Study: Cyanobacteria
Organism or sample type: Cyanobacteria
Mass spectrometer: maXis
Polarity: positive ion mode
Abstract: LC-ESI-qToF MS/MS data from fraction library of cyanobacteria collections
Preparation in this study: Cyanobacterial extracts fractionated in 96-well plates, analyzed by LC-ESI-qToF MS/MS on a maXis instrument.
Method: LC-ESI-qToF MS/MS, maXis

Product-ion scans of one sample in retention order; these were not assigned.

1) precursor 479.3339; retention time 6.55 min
m/z | RelativeIntensity
:--- | :---
107.085 | 52.7
121.099 | 57.0
137.062 | 55.9
140.993 | 51.6
147.115 | 54.8
220.877 | 57.0
249.189 | 59.1
323.268 | 51.6
347.121 | 52.7
440.730 | 54.8
441.324 | 54.8
441.360 | 57.0
459.298 | 62.4
477.253 | 100.0

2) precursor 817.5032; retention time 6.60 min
m/z | RelativeIntensity
:--- | :---
162.065 | 8.1
184.070 | 9.6
236.150 | 7.3
359.226 | 10.2
363.249 | 100.0
364.250 | 11.9
479.310 | 41.4
480.315 | 9.0
481.340 | 7.2
509.275 | 8.4
691.371 | 8.1
772.450 | 8.7
815.444 | 10.9
815.511 | 14.1

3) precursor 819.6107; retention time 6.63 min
m/z | RelativeIntensity
:--- | :---
184.072 | 13.0
270.255 | 4.9
293.170 | 4.9
322.137 | 5.4
363.250 | 100.0
364.252 | 15.7
365.256 | 7.8
479.311 | 35.5
480.314 | 26.7
481.317 | 6.0
650.362 | 4.9
815.518 | 5.0
816.568 | 5.6
817.471 | 27.6

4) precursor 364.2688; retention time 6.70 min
m/z | RelativeIntensity
:--- | :---
145.015 | 71.9
171.123 | 100.0
177.092 | 78.1
180.033 | 81.2
231.175 | 82.8
233.080 | 76.6
247.164 | 73.4
272.140 | 73.4
286.311 | 90.6
311.198 | 93.8
317.206 | 75.0
319.219 | 70.3
336.143 | 75.0
361.209 | 76.6

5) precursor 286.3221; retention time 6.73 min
m/z | RelativeIntensity
:--- | :---
111.115 | 43.5
159.109 | 61.2
161.979 | 44.7
205.966 | 55.3
220.935 | 57.7
226.104 | 47.1
241.195 | 57.7
250.148 | 44.7
266.155 | 65.9
268.305 | 100.0
275.767 | 61.2
281.144 | 42.4
284.263 | 45.9
284.298 | 42.4

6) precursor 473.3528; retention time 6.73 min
m/z | RelativeIntensity
:--- | :---
115.052 | 75.7
156.091 | 100.0
158.112 | 55.0
159.114 | 47.7
173.097 | 47.7
173.129 | 75.7
203.105 | 65.8
273.228 | 51.3
298.091 | 46.8
358.251 | 57.6
359.218 | 73.0
375.249 | 75.7
396.283 | 48.7
397.262 | 50.4

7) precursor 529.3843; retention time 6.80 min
m/z | RelativeIntensity
:--- | :---
122.060 | 40.7
164.030 | 49.6
203.142 | 41.5
217.085 | 48.0
220.089 | 100.0
277.115 | 85.4
292.146 | 46.3
392.899 | 47.1
416.271 | 43.9
465.306 | 50.4
467.323 | 68.3
497.337 | 69.1
498.368 | 76.4
527.330 | 52.0

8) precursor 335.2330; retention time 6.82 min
m/z | RelativeIntensity
:--- | :---
135.075 | 10.3
135.117 | 9.6
145.099 | 9.6
206.126 | 100.0
219.129 | 15.6
233.104 | 9.7
235.129 | 18.8
247.130 | 38.4
248.133 | 14.3
259.201 | 9.2
275.162 | 12.5
287.156 | 10.1
291.195 | 11.2
317.211 | 10.1

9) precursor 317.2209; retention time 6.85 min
m/z | RelativeIntensity
:--- | :---
95.085 | 31.5
105.076 | 36.9
121.108 | 32.1
157.103 | 31.5
187.049 | 32.1
233.050 | 27.4
240.038 | 28.6
259.025 | 27.4
273.180 | 36.9
277.138 | 32.1
306.187 | 35.7
306.243 | 28.0
315.076 | 31.5
315.224 | 100.0

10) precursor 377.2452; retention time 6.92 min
m/z | RelativeIntensity
:--- | :---
111.111 | 91.8
216.079 | 75.4
223.138 | 100.0
237.124 | 91.8
249.821 | 83.6
267.195 | 85.2
278.221 | 73.8
279.164 | 96.7
295.195 | 77.1
297.209 | 98.3
315.935 | 95.0
337.108 | 82.0
357.266 | 83.6
375.139 | 78.7

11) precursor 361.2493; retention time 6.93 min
m/z | RelativeIntensity
:--- | :---
191.023 | 33.1
208.973 | 32.4
219.076 | 36.7
233.113 | 41.7
262.209 | 30.2
273.159 | 38.8
284.334 | 32.4
286.310 | 54.7
288.926 | 31.7
291.157 | 32.4
292.908 | 51.1
308.060 | 36.7
329.207 | 32.4
359.221 | 100.0

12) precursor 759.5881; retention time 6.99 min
m/z | RelativeIntensity
:--- | :---
115.041 | 8.3
144.101 | 7.6
173.041 | 7.6
275.882 | 8.7
317.208 | 100.0
318.206 | 11.1
359.209 | 7.6
465.334 | 11.1
469.325 | 7.9
582.434 | 8.7
597.399 | 9.5
599.424 | 11.1
688.795 | 9.7
756.474 | 8.3

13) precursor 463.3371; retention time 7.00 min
m/z | RelativeIntensity
:--- | :---
133.100 | 22.1
135.114 | 22.4
175.111 | 17.7
262.902 | 13.8
304.132 | 13.4
326.256 | 13.1
384.264 | 13.1
405.311 | 14.7
406.312 | 16.8
413.103 | 14.3
424.803 | 13.4
426.340 | 13.6
460.357 | 18.9
461.303 | 100.0

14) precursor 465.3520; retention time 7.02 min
m/z | RelativeIntensity
:--- | :---
105.070 | 9.1
127.042 | 8.4
133.105 | 9.5
173.132 | 9.3
177.951 | 10.1
207.173 | 8.8
383.254 | 8.2
395.318 | 9.1
406.324 | 8.2
408.380 | 11.9
425.344 | 8.2
430.190 | 8.0
455.319 | 8.0
463.317 | 100.0

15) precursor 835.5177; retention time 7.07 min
m/z | RelativeIntensity
:--- | :---
226.952 | 38.0
317.215 | 41.3
345.199 | 39.0
437.172 | 51.2
511.366 | 42.3
597.281 | 58.7
620.314 | 43.7
637.320 | 50.2
675.367 | 55.4
701.349 | 68.5
729.390 | 39.0
747.393 | 96.3
748.381 | 41.8
833.462 | 100.0

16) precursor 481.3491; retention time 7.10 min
m/z | RelativeIntensity
:--- | :---
147.082 | 4.4
186.124 | 5.4
407.209 | 3.8
421.306 | 4.7
423.324 | 6.0
435.316 | 5.3
439.247 | 4.1
441.339 | 6.0
461.306 | 4.1
462.304 | 5.6
463.317 | 100.0
464.322 | 39.3
465.326 | 5.9
479.310 | 29.8

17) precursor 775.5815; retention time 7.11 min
m/z | RelativeIntensity
:--- | :---
111.080 | 6.1
146.106 | 5.3
167.116 | 6.0
173.104 | 5.3
175.113 | 5.3
223.133 | 5.3
258.198 | 6.9
317.207 | 100.0
318.211 | 41.8
321.246 | 8.9
331.170 | 5.9
481.326 | 11.3
515.323 | 5.3
772.482 | 5.4

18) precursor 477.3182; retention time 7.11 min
m/z | RelativeIntensity
:--- | :---
183.115 | 49.1
189.129 | 48.2
190.137 | 49.1
201.172 | 50.9
223.098 | 58.4
264.929 | 47.2
297.218 | 53.7
339.267 | 56.5
449.303 | 65.8
458.340 | 84.3
459.278 | 61.1
459.349 | 55.6
463.321 | 82.4
475.332 | 100.0

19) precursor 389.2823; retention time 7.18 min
m/z | RelativeIntensity
:--- | :---
109.102 | 94.9
142.054 | 79.7
150.095 | 96.6
185.135 | 91.5
212.156 | 83.1
223.056 | 100.0
242.164 | 83.1
259.088 | 83.1
295.174 | 78.0
318.220 | 84.7
320.091 | 79.7
331.127 | 86.5
341.224 | 81.3
387.775 | 79.7

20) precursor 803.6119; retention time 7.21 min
m/z | RelativeIntensity
:--- | :---
184.078 | 5.3
327.207 | 6.6
345.242 | 28.1
361.234 | 94.3
362.185 | 5.3
362.240 | 32.7
363.241 | 7.1
463.314 | 9.8
465.332 | 100.0
466.332 | 30.4
467.333 | 9.0
468.360 | 5.3
800.490 | 7.0
801.482 | 5.8

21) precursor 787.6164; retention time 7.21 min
m/z | RelativeIntensity
:--- | :---
142.933 | 4.0
317.209 | 10.2
329.250 | 4.6
345.240 | 100.0
346.242 | 14.7
347.248 | 5.8
361.243 | 4.6
447.277 | 4.5
451.267 | 4.4
465.332 | 46.0
466.339 | 12.7
495.339 | 3.9
785.411 | 3.8
785.558 | 3.7

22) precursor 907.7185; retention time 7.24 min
m/z | RelativeIntensity
:--- | :---
191.105 | 7.7
338.187 | 6.8
355.237 | 6.8
362.154 | 7.9
391.256 | 7.9
422.844 | 7.0
465.118 | 7.6
465.334 | 100.0
466.340 | 43.9
467.336 | 10.5
515.136 | 7.0
544.392 | 6.8
843.710 | 7.6
898.977 | 8.3

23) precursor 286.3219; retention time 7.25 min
m/z | RelativeIntensity
:--- | :---
117.068 | 57.3
145.102 | 51.2
152.986 | 58.5
198.093 | 53.7
207.098 | 46.3
239.135 | 64.6
248.137 | 58.5
257.205 | 58.5
268.292 | 54.9
279.175 | 61.0
284.291 | 29.3
284.330 | 100.0

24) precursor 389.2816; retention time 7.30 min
m/z | RelativeIntensity
:--- | :---
175.050 | 24.4
179.033 | 21.7
263.183 | 20.9
283.204 | 21.7
286.145 | 22.6
289.187 | 23.9
325.131 | 25.7
327.195 | 22.2
347.099 | 23.5
358.195 | 22.6
386.247 | 24.4
386.734 | 27.4
387.149 | 27.4
387.247 | 100.0

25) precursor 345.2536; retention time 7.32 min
m/z | RelativeIntensity
:--- | :---
117.069 | 13.3
169.105 | 13.3
176.142 | 14.1
187.109 | 23.2
202.762 | 14.6
219.214 | 16.2
249.176 | 17.5
263.181 | 16.2
288.165 | 13.8
299.203 | 13.6
306.206 | 15.4
311.162 | 17.2
327.232 | 18.3
343.222 | 100.0

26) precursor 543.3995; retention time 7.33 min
m/z | RelativeIntensity
:--- | :---
147.067 | 24.9
178.081 | 44.3
234.109 | 34.4
372.752 | 24.9
465.331 | 95.0
466.341 | 66.1
481.338 | 47.9
482.336 | 44.8
489.822 | 25.3
511.348 | 100.0
512.349 | 88.7
513.374 | 30.8
541.294 | 92.3
541.362 | 33.0

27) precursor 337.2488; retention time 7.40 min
m/z | RelativeIntensity
:--- | :---
149.092 | 9.9
165.085 | 2.5
193.120 | 2.3
194.126 | 8.8
195.136 | 2.4
206.132 | 2.4
209.116 | 2.3
223.130 | 3.4
235.131 | 100.0
236.135 | 15.2
237.139 | 2.1
249.144 | 3.0
319.224 | 5.1
320.227 | 2.7

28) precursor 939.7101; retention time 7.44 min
m/z | RelativeIntensity
:--- | :---
189.047 | 5.3
226.952 | 5.7
312.097 | 5.6
343.128 | 5.3
463.319 | 50.9
464.329 | 15.2
479.315 | 8.8
481.330 | 100.0
481.410 | 6.5
482.333 | 44.4
483.336 | 13.7
483.374 | 9.1
496.302 | 5.9
503.006 | 5.9

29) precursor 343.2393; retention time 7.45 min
m/z | RelativeIntensity
:--- | :---
123.080 | 85.1
143.085 | 88.9
177.113 | 92.6
215.103 | 83.3
240.143 | 100.0
244.082 | 87.0
270.881 | 85.1
273.199 | 90.7
280.147 | 85.1
281.004 | 100.0
304.233 | 94.4
321.256 | 85.1
327.198 | 83.3
340.993 | 88.9

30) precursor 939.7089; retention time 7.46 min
m/z | RelativeIntensity
:--- | :---
184.072 | 6.6
347.180 | 5.7
441.339 | 7.3
463.320 | 23.4
464.323 | 8.8
465.330 | 9.5
479.316 | 14.5
480.316 | 22.7
481.329 | 100.0
482.330 | 31.8
483.334 | 9.0
497.278 | 6.4
499.339 | 5.5
501.365 | 4.6

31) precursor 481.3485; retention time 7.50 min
m/z | RelativeIntensity
:--- | :---
276.131 | 7.0
330.117 | 7.0
330.718 | 7.7
385.256 | 7.1
437.307 | 9.2
439.331 | 8.3
449.299 | 7.5
461.307 | 17.0
462.314 | 13.6
463.317 | 44.5
464.322 | 23.4
465.332 | 8.2
466.322 | 8.6
479.314 | 100.0

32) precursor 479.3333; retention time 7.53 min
m/z | RelativeIntensity
:--- | :---
123.118 | 24.9
136.055 | 25.3
142.075 | 23.5
143.085 | 24.9
149.099 | 22.2
187.155 | 24.9
308.220 | 24.4
421.102 | 24.9
431.242 | 24.0
461.304 | 100.0
462.301 | 26.3
463.313 | 41.6
477.259 | 24.9
477.295 | 34.4

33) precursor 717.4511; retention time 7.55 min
m/z | RelativeIntensity
:--- | :---
263.125 | 57.9
281.176 | 46.8
309.240 | 65.9
367.166 | 46.0
379.277 | 38.1
447.903 | 61.9
450.164 | 38.1
465.209 | 59.5
491.320 | 47.6
493.277 | 100.0
516.377 | 46.8
677.578 | 40.5
714.436 | 40.5
715.276 | 46.0

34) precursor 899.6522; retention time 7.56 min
m/z | RelativeIntensity
:--- | :---
191.124 | 4.4
219.105 | 3.8
226.958 | 4.5
242.920 | 3.8
275.044 | 3.8
429.252 | 3.8
459.289 | 4.9
461.300 | 100.0
462.303 | 35.1
463.315 | 14.1
464.323 | 4.8
465.332 | 5.1
479.311 | 3.8
721.411 | 3.8

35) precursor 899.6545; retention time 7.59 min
m/z | RelativeIntensity
:--- | :---
145.098 | 5.7
173.041 | 4.8
199.025 | 5.2
239.104 | 5.8
379.173 | 4.6
401.266 | 5.1
461.301 | 100.0
462.305 | 22.3
463.319 | 24.3
464.318 | 8.8
673.899 | 5.1
763.925 | 5.3
791.896 | 5.1
896.531 | 5.0

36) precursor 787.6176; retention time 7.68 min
m/z | RelativeIntensity
:--- | :---
211.067 | 3.9
226.949 | 3.9
335.214 | 4.0
345.243 | 3.6
346.257 | 3.9
347.255 | 100.0
348.253 | 16.2
349.261 | 4.6
461.309 | 4.1
463.317 | 33.0
464.317 | 6.0
465.322 | 3.7
467.335 | 3.7
572.772 | 3.7

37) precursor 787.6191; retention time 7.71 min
m/z | RelativeIntensity
:--- | :---
135.114 | 4.9
161.129 | 5.7
258.032 | 4.6
305.170 | 4.9
347.257 | 100.0
348.194 | 5.8
348.259 | 19.4
409.220 | 4.8
440.233 | 4.7
463.317 | 42.5
464.321 | 17.2
465.316 | 7.0
594.228 | 4.6
753.499 | 5.4

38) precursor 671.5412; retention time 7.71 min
m/z | RelativeIntensity
:--- | :---
179.070 | 6.6
191.066 | 6.2
235.137 | 15.4
260.047 | 7.3
267.081 | 7.2
292.908 | 6.4
323.876 | 7.6
335.239 | 7.6
345.269 | 7.0
347.254 | 100.0
348.258 | 13.0
454.245 | 8.5
490.867 | 6.8
590.295 | 6.2

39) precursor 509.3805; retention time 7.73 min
m/z | RelativeIntensity
:--- | :---
193.213 | 25.6
310.026 | 27.0
327.173 | 25.6
338.150 | 27.0
381.708 | 28.4
417.759 | 31.7
432.256 | 26.1
449.783 | 34.6
466.337 | 38.8
473.400 | 25.6
493.273 | 36.0
506.758 | 30.8
507.335 | 100.0
507.390 | 28.4

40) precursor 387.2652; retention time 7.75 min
m/z | RelativeIntensity
:--- | :---
121.101 | 27.7
139.111 | 28.2
149.099 | 30.6
187.147 | 26.7
189.107 | 26.2
197.024 | 26.2
199.136 | 24.8
218.211 | 31.6
341.205 | 34.0
354.378 | 25.7
371.308 | 25.2
384.205 | 29.1
385.239 | 100.0
385.294 | 36.4

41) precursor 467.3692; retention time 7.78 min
m/z | RelativeIntensity
:--- | :---
177.115 | 17.9
255.207 | 21.1
323.249 | 20.2
337.089 | 17.0
341.381 | 17.6
371.263 | 23.8
388.257 | 34.8
452.337 | 18.2
464.312 | 18.8
464.387 | 19.1
465.235 | 27.7
465.288 | 25.3
465.334 | 100.0
465.756 | 18.2

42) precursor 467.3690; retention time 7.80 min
m/z | RelativeIntensity
:--- | :---
142.082 | 32.2
163.106 | 30.1
167.141 | 32.8
177.097 | 28.4
188.153 | 27.9
364.664 | 29.0
366.103 | 30.6
407.368 | 32.2
409.339 | 27.3
410.352 | 65.6
412.160 | 27.3
464.288 | 47.5
464.868 | 28.4
465.332 | 100.0

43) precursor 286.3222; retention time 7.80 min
m/z | RelativeIntensity
:--- | :---
107.080 | 60.6
127.147 | 75.4
137.127 | 78.7
145.097 | 67.2
160.097 | 100.0
199.150 | 72.2
206.151 | 93.5
217.083 | 60.6
219.102 | 73.8
240.231 | 70.5
243.972 | 70.5
257.143 | 98.4
268.223 | 57.4
271.296 | 75.4

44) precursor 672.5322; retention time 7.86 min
m/z | RelativeIntensity
:--- | :---
236.151 | 100.0
300.199 | 39.0
310.261 | 43.4
333.247 | 37.5
333.964 | 37.5
347.273 | 45.6
363.184 | 35.3
401.288 | 36.0
416.110 | 35.3
420.735 | 34.6
474.373 | 94.9
475.377 | 58.8
629.431 | 45.6
670.329 | 44.1

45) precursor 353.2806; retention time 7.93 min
m/z | RelativeIntensity
:--- | :---
91.049 | 28.0
121.103 | 31.6
135.078 | 27.5
249.144 | 92.2
250.145 | 40.4
273.162 | 32.1
277.156 | 26.4
285.177 | 25.9
288.918 | 44.0
293.173 | 29.0
313.286 | 44.0
316.217 | 30.6
318.113 | 28.5
351.247 | 100.0

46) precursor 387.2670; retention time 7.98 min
m/z | RelativeIntensity
:--- | :---
109.094 | 7.9
162.103 | 8.1
173.133 | 12.9
177.081 | 8.2
178.094 | 19.2
216.150 | 8.2
218.125 | 35.2
220.106 | 8.2
247.128 | 19.2
259.128 | 100.0
260.133 | 33.6
301.140 | 9.2
369.238 | 11.5
385.278 | 11.9

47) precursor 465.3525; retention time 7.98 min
m/z | RelativeIntensity
:--- | :---
47.996 | 16.0
107.086 | 15.7
135.077 | 20.9
161.132 | 26.5
163.111 | 17.4
163.144 | 15.3
169.103 | 15.3
297.130 | 15.7
369.232 | 15.7
425.344 | 23.0
449.759 | 19.2
463.267 | 19.9
463.316 | 100.0
463.779 | 17.1

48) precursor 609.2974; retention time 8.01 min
m/z | RelativeIntensity
:--- | :---
315.722 | 40.7
477.224 | 39.0
485.232 | 37.9
486.208 | 61.0
499.198 | 43.5
503.241 | 80.8
516.251 | 39.5
533.247 | 54.8
549.248 | 50.3
550.255 | 58.2
551.257 | 57.6
559.232 | 100.0
591.257 | 45.2
607.341 | 40.1

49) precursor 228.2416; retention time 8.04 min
m/z | RelativeIntensity
:--- | :---
134.096 | 54.0
140.998 | 43.6
145.929 | 100.0
147.067 | 58.6
154.166 | 63.2
158.092 | 43.6
158.959 | 44.8
163.944 | 66.6
186.951 | 90.8
210.216 | 52.9
211.229 | 42.5

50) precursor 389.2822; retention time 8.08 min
m/z | RelativeIntensity
:--- | :---
145.097 | 77.8
219.096 | 55.1
220.098 | 33.3
230.192 | 25.5
233.108 | 22.2
255.177 | 29.6
309.233 | 25.5
311.129 | 21.8
343.193 | 49.4
345.241 | 22.2
349.157 | 22.2
360.783 | 22.6
361.206 | 28.4
387.249 | 100.0

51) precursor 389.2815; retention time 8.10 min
m/z | RelativeIntensity
:--- | :---
167.065 | 34.5
179.068 | 93.6
250.797 | 39.8
255.168 | 52.0
291.193 | 36.8
305.247 | 42.1
328.686 | 35.1
329.264 | 38.6
343.191 | 91.8
347.176 | 55.0
349.168 | 55.0
386.270 | 36.3
387.191 | 42.7
387.252 | 100.0

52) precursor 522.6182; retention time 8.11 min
m/z | RelativeIntensity
:--- | :---
173.130 | 43.1
181.122 | 51.9
228.120 | 48.0
297.106 | 44.1
350.235 | 46.1
369.259 | 51.9
396.295 | 53.9
452.799 | 46.1
481.325 | 100.0
482.135 | 44.1
482.323 | 46.1
483.779 | 48.0
499.974 | 51.0
519.371 | 45.1

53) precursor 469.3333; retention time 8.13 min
m/z | RelativeIntensity
:--- | :---
190.088 | 15.0
219.046 | 14.2
242.288 | 15.2
322.141 | 13.7
323.270 | 19.1
324.127 | 14.2
324.238 | 15.9
355.263 | 13.7
411.244 | 13.5
466.535 | 100.0
467.300 | 53.7
467.345 | 33.1
467.536 | 60.6
467.801 | 32.1

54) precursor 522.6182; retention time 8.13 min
m/z | RelativeIntensity
:--- | :---
179.068 | 78.5
213.122 | 75.4
245.149 | 73.8
250.092 | 70.8
349.170 | 100.0
463.239 | 73.8
477.196 | 96.9
479.329 | 72.3
480.236 | 76.9
485.269 | 81.5
500.304 | 80.0
508.812 | 73.8
514.949 | 70.8
516.228 | 72.3

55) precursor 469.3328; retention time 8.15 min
m/z | RelativeIntensity
:--- | :---
135.075 | 16.2
163.144 | 16.8
203.179 | 15.9
250.151 | 17.8
287.166 | 17.1
302.094 | 15.9
326.280 | 16.5
360.678 | 17.8
407.355 | 29.2
466.531 | 73.9
467.296 | 57.1
467.352 | 20.6
467.534 | 100.0
467.812 | 16.8

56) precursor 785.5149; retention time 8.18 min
m/z | RelativeIntensity
:--- | :---
205.220 | 20.9
324.908 | 21.2
345.242 | 100.0
346.238 | 33.0
466.539 | 25.6
491.259 | 36.3
529.791 | 21.2
535.296 | 34.1
536.283 | 25.6
541.385 | 34.1
560.392 | 26.4
601.450 | 22.3
603.466 | 21.6
780.284 | 20.1

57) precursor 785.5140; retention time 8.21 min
m/z | RelativeIntensity
:--- | :---
113.128 | 29.8
176.150 | 28.2
289.139 | 30.9
345.239 | 100.0
346.242 | 45.3
450.295 | 27.1
463.188 | 31.5
466.535 | 35.3
481.261 | 27.1
491.263 | 63.0
492.261 | 40.3
535.295 | 42.0
724.162 | 30.9
735.912 | 28.2

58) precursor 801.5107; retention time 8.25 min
m/z | RelativeIntensity
:--- | :---
301.087 | 41.3
345.242 | 63.5
371.164 | 38.2
383.168 | 39.3
491.260 | 79.5
493.262 | 36.5
563.282 | 63.2
633.353 | 47.9
634.367 | 58.3
635.372 | 40.6
673.393 | 43.1
674.404 | 47.2
783.471 | 66.3
799.466 | 100.0

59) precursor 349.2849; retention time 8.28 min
m/z | RelativeIntensity
:--- | :---
120.091 | 49.0
129.069 | 60.4
133.102 | 94.4
217.160 | 51.0
219.173 | 76.5
241.220 | 53.8
245.081 | 55.7
273.136 | 49.0
275.143 | 100.0
285.216 | 78.3
307.264 | 71.7
317.167 | 51.0
347.091 | 49.0
347.255 | 75.5

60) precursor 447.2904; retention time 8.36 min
m/z | RelativeIntensity
:--- | :---
160.090 | 25.2
213.075 | 38.4
227.159 | 26.7
267.157 | 57.8
299.157 | 26.7
315.100 | 25.7
328.311 | 23.3
334.183 | 24.3
335.706 | 25.7
345.202 | 100.0
346.209 | 32.0
351.155 | 23.3
365.266 | 45.6
399.765 | 24.8

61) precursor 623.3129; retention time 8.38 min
m/z | RelativeIntensity
:--- | :---
477.222 | 69.5
478.258 | 53.2
485.231 | 61.0
503.240 | 96.1
504.245 | 77.9
505.217 | 62.3
521.258 | 58.4
531.237 | 100.0
532.235 | 74.0
550.254 | 91.6
551.258 | 85.1
552.268 | 52.6
559.228 | 93.5
605.278 | 57.8

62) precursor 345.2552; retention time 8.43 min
m/z | RelativeIntensity
:--- | :---
109.102 | 68.3
155.107 | 69.1
167.155 | 42.1
171.117 | 46.0
173.114 | 44.4
181.999 | 42.9
188.104 | 43.7
201.149 | 100.0
275.063 | 44.4
275.258 | 44.4
306.277 | 55.6
312.189 | 46.0
322.238 | 42.1
343.221 | 49.2

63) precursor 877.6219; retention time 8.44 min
m/z | RelativeIntensity
:--- | :---
223.068 | 79.2
226.950 | 86.8
287.058 | 88.7
294.938 | 90.6
385.265 | 96.3
463.334 | 79.2
553.258 | 84.9
678.367 | 83.0
803.517 | 83.0
807.558 | 100.0
843.940 | 84.9
850.347 | 81.1
875.567 | 96.3
875.676 | 81.1

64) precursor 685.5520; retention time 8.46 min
m/z | RelativeIntensity
:--- | :---
158.953 | 40.2
163.144 | 42.0
310.243 | 46.4
345.234 | 66.1
355.237 | 40.2
355.893 | 39.3
359.159 | 42.9
385.231 | 39.3
482.226 | 54.4
519.371 | 66.1
615.428 | 75.0
645.822 | 42.0
652.364 | 46.4
683.422 | 100.0

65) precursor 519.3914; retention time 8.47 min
m/z | RelativeIntensity
:--- | :---
147.077 | 45.4
207.038 | 63.9
226.961 | 55.7
270.313 | 69.1
286.896 | 46.4
310.145 | 59.8
335.276 | 48.5
354.284 | 54.6
398.286 | 100.0
434.181 | 57.7
471.694 | 49.5
481.300 | 47.4
482.370 | 60.8
517.224 | 76.3

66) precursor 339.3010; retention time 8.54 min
m/z | RelativeIntensity
:--- | :---
70.974 | 46.7
128.105 | 38.3
134.978 | 35.8
159.119 | 35.8
167.141 | 34.2
239.097 | 34.2
241.176 | 36.7
243.221 | 36.7
279.232 | 100.0
281.217 | 35.0
296.948 | 42.5
305.253 | 41.7
320.289 | 35.0
337.344 | 37.5

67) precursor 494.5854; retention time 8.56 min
m/z | RelativeIntensity
:--- | :---
173.125 | 53.9
219.103 | 53.9
237.081 | 51.7
270.315 | 51.7
281.157 | 62.9
349.156 | 100.0
356.913 | 57.3
365.156 | 55.0
407.234 | 53.9
428.231 | 55.0
450.330 | 53.9
451.348 | 77.5
454.334 | 53.9
492.270 | 59.5

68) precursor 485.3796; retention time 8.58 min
m/z | RelativeIntensity
:--- | :---
160.120 | 80.8
223.166 | 84.6
231.173 | 84.6
242.189 | 100.0
303.202 | 86.5
351.309 | 92.3
383.141 | 75.0
383.270 | 92.3
409.353 | 82.7
441.102 | 86.5
444.776 | 90.4
464.307 | 84.6
466.333 | 84.6
483.248 | 78.9

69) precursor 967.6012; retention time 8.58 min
m/z | RelativeIntensity
:--- | :---
176.150 | 61.9
226.950 | 60.7
300.116 | 61.9
313.266 | 60.7
485.362 | 61.9
486.362 | 84.5
573.425 | 58.3
659.364 | 88.1
709.392 | 57.1
711.306 | 55.9
711.341 | 66.7
716.881 | 55.9
805.510 | 100.0
948.404 | 55.9

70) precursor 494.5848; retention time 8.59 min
m/z | RelativeIntensity
:--- | :---
193.039 | 37.0
220.930 | 37.0
242.294 | 34.4
288.919 | 67.6
296.095 | 39.0
364.133 | 40.3
380.869 | 37.0
428.321 | 39.6
436.229 | 34.4
451.351 | 65.0
492.264 | 100.0
492.544 | 39.6
492.761 | 54.6
492.814 | 63.0

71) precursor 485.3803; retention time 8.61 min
m/z | RelativeIntensity
:--- | :---
155.103 | 55.6
167.106 | 59.7
191.102 | 59.7
203.139 | 62.5
341.206 | 66.7
351.227 | 65.3
373.309 | 62.5
377.335 | 66.7
398.231 | 57.0
407.338 | 57.0
441.303 | 61.1
445.315 | 65.3
465.344 | 100.0
483.302 | 97.2

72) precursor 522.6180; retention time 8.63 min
m/z | RelativeIntensity
:--- | :---
99.114 | 54.7
113.001 | 58.7
253.142 | 60.0
270.308 | 74.7
309.088 | 57.3
413.265 | 60.0
425.226 | 57.3
436.221 | 66.7
464.295 | 62.7
483.273 | 70.7
485.275 | 66.7
520.312 | 85.4
520.348 | 100.0
520.503 | 56.0

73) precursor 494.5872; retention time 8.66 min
m/z | RelativeIntensity
:--- | :---
155.113 | 65.8
169.044 | 65.8
181.162 | 72.1
235.065 | 62.0
242.291 | 62.0
270.318 | 91.1
288.928 | 81.0
418.297 | 63.3
424.208 | 100.0
444.239 | 67.1
451.285 | 83.6
452.285 | 98.7
452.368 | 86.1
492.761 | 84.8

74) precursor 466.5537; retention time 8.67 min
m/z | RelativeIntensity
:--- | :---
175.008 | 90.5
175.111 | 82.5
255.061 | 96.8
311.268 | 77.8
320.893 | 81.0
351.283 | 79.4
367.217 | 77.8
410.345 | 81.0
422.750 | 100.0
430.219 | 85.7
430.272 | 85.7
463.767 | 88.9
464.318 | 92.0
464.453 | 93.7

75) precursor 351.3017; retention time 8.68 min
m/z | RelativeIntensity
:--- | :---
117.070 | 13.6
131.091 | 14.1
133.106 | 15.5
169.015 | 13.6
217.145 | 12.4
233.195 | 12.7
270.144 | 14.1
275.273 | 15.3
309.132 | 12.4
313.281 | 15.8
314.743 | 14.8
333.276 | 13.4
349.183 | 100.0
349.260 | 17.2

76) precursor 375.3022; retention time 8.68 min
m/z | RelativeIntensity
:--- | :---
104.986 | 8.3
162.126 | 8.5
165.089 | 10.3
221.155 | 10.8
228.177 | 8.3
285.754 | 8.5
305.998 | 10.8
309.696 | 12.6
333.925 | 9.6
354.318 | 8.5
358.368 | 9.2
373.191 | 11.2
373.268 | 100.0

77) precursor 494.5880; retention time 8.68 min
m/z | RelativeIntensity
:--- | :---
151.111 | 63.7
180.070 | 68.9
181.100 | 66.2
222.970 | 66.2
240.272 | 70.2
245.227 | 64.9
270.310 | 96.1
288.924 | 100.0
413.264 | 67.6
444.234 | 64.9
447.251 | 66.2
451.284 | 85.7
452.280 | 74.1
492.278 | 66.2

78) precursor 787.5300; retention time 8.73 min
m/z | RelativeIntensity
:--- | :---
179.064 | 36.4
184.071 | 42.4
226.945 | 38.6
246.095 | 35.9
309.238 | 33.2
313.270 | 35.3
320.190 | 32.1
365.300 | 45.1
493.276 | 100.0
494.279 | 33.7
535.281 | 63.1
609.444 | 51.6
783.600 | 32.6
785.474 | 54.9

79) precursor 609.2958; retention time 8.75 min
m/z | RelativeIntensity
:--- | :---
411.736 | 14.5
435.216 | 18.3
444.318 | 14.5
449.233 | 25.4
451.250 | 22.1
463.219 | 20.0
477.227 | 14.5
533.258 | 18.8
535.235 | 16.5
536.246 | 14.2
550.045 | 14.0
550.254 | 100.0
551.259 | 16.5
552.253 | 16.3

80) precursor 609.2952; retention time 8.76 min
m/z | RelativeIntensity
:--- | :---
406.174 | 14.7
419.184 | 13.3
435.219 | 28.7
460.234 | 14.5
463.207 | 25.0
464.210 | 13.5
477.223 | 34.6
478.230 | 14.0
533.250 | 17.7
535.225 | 20.6
550.253 | 100.0
551.256 | 49.8
606.388 | 17.0
607.400 | 13.1

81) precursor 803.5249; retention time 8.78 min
m/z | RelativeIntensity
:--- | :---
185.044 | 27.0
301.089 | 27.3
373.109 | 27.0
385.182 | 33.5
441.186 | 34.0
493.275 | 100.0
494.283 | 38.8
552.288 | 44.8
565.291 | 44.6
579.309 | 33.1
621.360 | 27.7
635.378 | 40.7
785.478 | 32.8
801.474 | 33.3

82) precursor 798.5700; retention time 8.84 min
m/z | RelativeIntensity
:--- | :---
397.183 | 22.0
493.273 | 65.7
533.259 | 21.4
565.297 | 40.6
585.449 | 29.2
591.307 | 26.9
675.406 | 28.1
677.384 | 86.3
715.408 | 24.1
717.417 | 91.0
718.414 | 37.4
718.454 | 21.8
757.447 | 100.0
785.482 | 32.7

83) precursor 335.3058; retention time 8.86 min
m/z | RelativeIntensity
:--- | :---
145.098 | 46.7
177.129 | 55.4
213.009 | 53.2
235.136 | 59.8
236.052 | 59.8
262.148 | 47.8
293.894 | 55.4
295.199 | 73.9
305.766 | 46.7
313.199 | 100.0
325.103 | 55.4
333.126 | 55.4
333.233 | 91.3
333.339 | 46.7

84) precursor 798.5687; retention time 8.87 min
m/z | RelativeIntensity
:--- | :---
343.133 | 24.3
493.278 | 17.0
519.292 | 29.2
551.272 | 19.0
585.454 | 20.9
591.312 | 16.1
677.388 | 100.0
678.384 | 15.1
688.405 | 17.2
715.398 | 73.9
717.420 | 45.9
718.420 | 15.1
757.449 | 44.0
758.459 | 18.6

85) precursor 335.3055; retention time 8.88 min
m/z | RelativeIntensity
:--- | :---
118.128 | 25.0
127.051 | 22.3
128.056 | 19.7
163.106 | 22.8
192.141 | 24.1
200.955 | 21.0
278.182 | 25.9
291.201 | 23.2
333.144 | 21.4
333.170 | 27.2
333.206 | 31.3
333.234 | 32.6
333.277 | 100.0
333.335 | 21.4

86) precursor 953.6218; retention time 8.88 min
m/z | RelativeIntensity
:--- | :---
168.964 | 50.5
176.135 | 50.5
189.088 | 45.6
202.083 | 47.5
349.015 | 48.5
381.297 | 46.5
399.186 | 56.4
496.178 | 45.6
583.531 | 53.5
659.372 | 100.0
705.804 | 43.6
732.436 | 49.5
791.517 | 58.4
951.537 | 56.4

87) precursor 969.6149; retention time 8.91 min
m/z | RelativeIntensity
:--- | :---
226.949 | 49.6
362.923 | 47.6
444.210 | 40.1
449.338 | 48.3
557.345 | 42.9
605.241 | 41.5
659.357 | 100.0
713.336 | 63.9
714.354 | 63.3
731.375 | 81.0
732.390 | 63.9
774.446 | 50.3
883.534 | 41.5
953.600 | 48.3

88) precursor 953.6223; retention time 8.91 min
m/z | RelativeIntensity
:--- | :---
135.080 | 55.5
185.073 | 67.9
247.070 | 71.6
295.195 | 54.3
313.206 | 61.7
398.907 | 60.5
419.234 | 58.0
464.178 | 61.7
522.634 | 54.3
604.393 | 55.5
659.358 | 100.0
755.239 | 55.5
792.523 | 50.6
948.821 | 55.5

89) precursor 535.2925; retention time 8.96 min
m/z | RelativeIntensity
:--- | :---
434.208 | 3.9
434.248 | 3.8
435.255 | 11.4
436.257 | 7.4
446.244 | 3.5
447.219 | 8.6
461.260 | 3.8
474.238 | 6.4
495.354 | 3.7
507.276 | 11.7
508.274 | 5.9
519.228 | 3.8
533.254 | 100.0
533.334 | 4.4

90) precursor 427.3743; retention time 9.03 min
m/z | RelativeIntensity
:--- | :---
109.099 | 13.9
121.101 | 14.1
149.133 | 14.1
177.126 | 12.6
189.125 | 21.3
226.949 | 12.5
288.923 | 24.5
297.219 | 34.5
391.336 | 14.7
407.363 | 13.1
408.371 | 14.2
409.346 | 100.0
410.346 | 28.3
425.373 | 30.6

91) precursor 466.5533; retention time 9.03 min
m/z | RelativeIntensity
:--- | :---
123.091 | 63.4
129.116 | 67.1
155.088 | 58.6
193.085 | 53.7
213.009 | 52.4
299.236 | 63.4
315.230 | 53.7
330.920 | 59.8
337.082 | 58.6
345.764 | 62.2
407.330 | 100.0
425.382 | 59.8
445.754 | 56.1
463.265 | 53.7
